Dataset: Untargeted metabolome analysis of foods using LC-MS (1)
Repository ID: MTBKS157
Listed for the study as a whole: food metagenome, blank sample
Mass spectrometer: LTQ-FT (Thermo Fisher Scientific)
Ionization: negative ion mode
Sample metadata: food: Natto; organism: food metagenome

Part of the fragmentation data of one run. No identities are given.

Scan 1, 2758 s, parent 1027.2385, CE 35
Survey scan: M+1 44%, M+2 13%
1010.5186 = 6
1009.5001 = 86
1008.4778 = 100
1004.6699 = 7
997.7805 = 9
996.5778 = 13
995.6053 = 21
991.5906 = 11
986.6790 = 6
983.5046 = 14
982.5321 = 22
965.3713 = 6
964.3552 = 8
911.4312 = 10

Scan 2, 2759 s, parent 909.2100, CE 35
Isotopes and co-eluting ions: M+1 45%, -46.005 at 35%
892.3058 = 46
891.3534 = 49
879.5176 = 6
874.4706 = 5
866.5726 = 17
865.4607 = 21
847.5734 = 5
803.5272 = 9
780.5253 = 7
628.3842 = 39
627.3987 = 100
530.4591 = 10
389.3309 = 6
277.1213 = 13

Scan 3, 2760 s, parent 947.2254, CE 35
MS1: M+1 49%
931.5650 = 5
930.4659 = 68
929.4661 = 100
925.6934 = 8
918.5984 = 8
917.8718 = 9
916.8881 = 7
912.4885 = 8
904.5316 = 29
903.3911 = 32
895.7562 = 4
885.5611 = 6
860.5168 = 5
859.6819 = 6

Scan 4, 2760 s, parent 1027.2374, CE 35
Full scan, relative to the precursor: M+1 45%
1009.5277 = 71
1008.4075 = 100
997.5735 = 5
996.4053 = 25
995.4423 = 10
991.5011 = 7
990.5583 = 5
983.5619 = 18
982.5497 = 15
964.7472 = 7
911.6252 = 7
880.3423 = 5
743.4014 = 5
526.4490 = 5

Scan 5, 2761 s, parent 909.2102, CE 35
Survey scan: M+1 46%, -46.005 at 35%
892.4968 = 36
891.4221 = 54
880.4054 = 10
879.5315 = 6
873.5240 = 4
866.4810 = 10
865.5538 = 22
803.4533 = 5
780.4854 = 5
628.3708 = 31
627.4034 = 100
530.4377 = 11
477.3717 = 5
277.2411 = 11

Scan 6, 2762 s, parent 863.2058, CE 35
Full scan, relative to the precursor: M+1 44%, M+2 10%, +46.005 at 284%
853.8288 = 4
846.5335 = 3
845.4526 = 100
844.5596 = 62
833.6342 = 6
832.6787 = 6
827.5179 = 5
819.5489 = 17
818.4623 = 39
815.5717 = 4
800.5537 = 4
788.2877 = 3
748.6121 = 3
747.5294 = 2

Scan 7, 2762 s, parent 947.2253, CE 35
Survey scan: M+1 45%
930.4326 = 70
929.4261 = 100
918.5001 = 7
917.5908 = 8
916.8071 = 5
912.6298 = 5
904.5861 = 23
903.7344 = 16
902.8257 = 6
886.4787 = 8
885.3318 = 5
860.5135 = 4
826.8963 = 4
818.5509 = 5

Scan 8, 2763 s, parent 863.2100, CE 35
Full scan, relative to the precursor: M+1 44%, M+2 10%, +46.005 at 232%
845.4240 = 100
844.4673 = 57
840.7839 = 4
833.6321 = 7
832.7540 = 4
831.8877 = 5
827.3549 = 4
826.5134 = 4
819.5627 = 24
818.4445 = 39
801.3754 = 6
800.4468 = 4
731.4786 = 5
533.4510 = 4

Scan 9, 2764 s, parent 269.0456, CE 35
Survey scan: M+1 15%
241.1270 = 51
227.1572 = 28
226.1812 = 20
225.0312 = 100
223.9457 = 49
213.0116 = 20
201.1206 = 67
198.9898 = 27
197.1588 = 45
183.0634 = 23
181.0888 = 62
180.0818 = 32
169.1300 = 21
159.0522 = 16

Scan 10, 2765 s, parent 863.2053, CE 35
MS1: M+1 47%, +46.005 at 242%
845.4475 = 100
844.5383 = 65
833.5133 = 11
832.5646 = 10
827.3882 = 8
819.6573 = 31
818.5185 = 43
801.3701 = 8
796.4353 = 4
789.3878 = 4
788.3782 = 5
748.4954 = 5
747.3952 = 4
734.6472 = 4

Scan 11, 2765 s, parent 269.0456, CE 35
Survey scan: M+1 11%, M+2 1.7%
241.0624 = 37
240.2065 = 37
227.0165 = 30
225.0903 = 100
223.9200 = 79
213.0735 = 17
201.0007 = 88
197.1586 = 42
196.0337 = 32
182.9713 = 20
182.0343 = 23
181.0506 = 73
180.0806 = 19
169.0445 = 25

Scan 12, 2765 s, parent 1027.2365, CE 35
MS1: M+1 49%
1009.4503 = 100
1008.4460 = 77
1004.8945 = 7
997.5619 = 7
996.5950 = 8
995.4611 = 6
991.4094 = 9
990.5103 = 9
986.4391 = 5
983.5269 = 12
982.4895 = 22
974.7550 = 6
911.5896 = 6
898.3062 = 7
